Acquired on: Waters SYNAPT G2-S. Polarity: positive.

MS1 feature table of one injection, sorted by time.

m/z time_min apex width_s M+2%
144.067 13.15 2.7e2 15 -
618.626 13.15 5.0e2 2 -
522.595 13.15 4.7e2 5 -
579.531 13.15 4.6e2 1 -
615.497 13.15 4.4e2 4 -
780.670 13.15 4.1e2 5 -
513.421 13.15 3.9e2 6 -
946.726 13.15 3.9e2 2 -
957.696 13.15 3.6e2 9 -
601.475 13.15 3.3e2 3 -
228.234 13.15 3.2e2 4 -
361.331 13.15 2.6e2 6 -
956.753 13.15 2.4e2 6 -
631.573 13.16 4.7e2 1 -
928.736 13.16 4.6e2 1 -
951.719 13.16 4.1e2 5 -
983.704 13.16 2.9e2 1 -
839.638 13.16 2.6e2 1 -
236.167 13.16 2.3e2 2 -
985.717 13.16 2.3e2 9 -
956.702 13.16 2.3e2 2 -
815.565 13.16 2.3e2 2 -
909.730 13.16 3.3e2 2 -
869.728 13.16 3.2e2 2 -
953.729 13.16 2.6e2 3 -
383.305 13.16 2.5e2 2 -
1131.775 13.16 5.1e2 3 -
297.242 13.16 3.9e2 2 -
812.550 13.16 2.9e2 2 -
935.740 13.16 2.8e2 4 -
632.626 13.16 2.7e2 5 -
644.490 13.17 3.7e2 6 -
427.305 13.17 3.7e2 15 -
513.372 13.17 3.4e2 10 -
967.723 13.17 3.2e2 11 -
907.697 13.17 3.1e2 7 -
937.733 13.17 2.9e2 2 -
733.541 13.17 2.9e2 5 -
945.713 13.17 4.9e2 3 -
1157.810 13.17 3.3e2 4 -
663.453 13.17 3.1e2 2 -
465.358 13.17 2.9e2 8 -
628.492 13.17 2.9e2 2 -
589.488 13.17 3.9e2 4 -
604.541 13.17 2.7e2 3 -
789.593 13.17 2.6e2 4 -
343.295 13.17 2.3e2 2 -
829.589 13.17 2.3e2 5 -
424.360 13.18 5.3e2 1 -
672.526 13.18 5.0e2 3 -
367.336 13.18 3.3e2 9 -
482.403 13.18 3.1e2 3 -
239.149 13.18 3.0e2 4 -
277.217 13.18 2.9e2 4 -
947.805 13.18 2.6e2 3 -
599.497 13.18 2.5e2 2 -
361.366 13.18 4.4e2 3 -
389.305 13.18 4.2e2 3 -
787.606 13.18 4.1e2 3 -
994.753 13.18 3.7e2 2 -
702.536 13.18 2.6e2 1 -
899.682 13.18 2.6e2 2 -
820.604 13.18 2.4e2 2 -
941.712 13.19 4.0e2 2 -
783.575 13.19 3.5e2 5 -
633.328 13.19 3.4e2 4 -
883.710 13.19 3.2e2 2 -
452.395 13.19 2.9e2 14 -
603.319 13.19 2.8e2 4 -
776.574 13.19 2.6e2 5 -
929.754 13.19 2.6e2 2 -
945.720 13.19 3.8e2 3 -
794.678 13.19 3.6e2 14 -
381.252 13.19 3.6e2 5 -
658.510 13.19 2.5e2 3 -
761.582 13.19 4.0e2 9 -
956.734 13.19 3.4e2 3 -
364.314 13.19 3.0e2 12 -
393.310 13.19 2.9e2 2 -
414.270 13.19 2.8e2 3 -
343.230 13.19 2.6e2 3 -
430.386 13.19 2.4e2 1 -
833.559 13.19 2.3e2 1 -
732.546 13.20 4.2e2 9 -
469.392 13.20 3.5e2 7 -
304.301 13.20 3.3e2 3 -
787.577 13.20 3.0e2 2 -
597.332 13.20 2.9e2 1 -
327.234 13.20 2.7e2 4 -
769.595 13.20 2.7e2 2 -
473.345 13.20 2.6e2 9 -
948.796 13.20 2.4e2 3 -
351.254 13.20 2.3e2 2 -
942.707 13.20 4.5e2 2 -
575.500 13.20 4.1e2 2 -
883.695 13.20 3.7e2 5 -
589.480 13.20 3.3e2 2 -
408.341 13.20 3.3e2 4 -
383.310 13.20 3.2e2 10 -
744.444 13.20 2.9e2 2 -
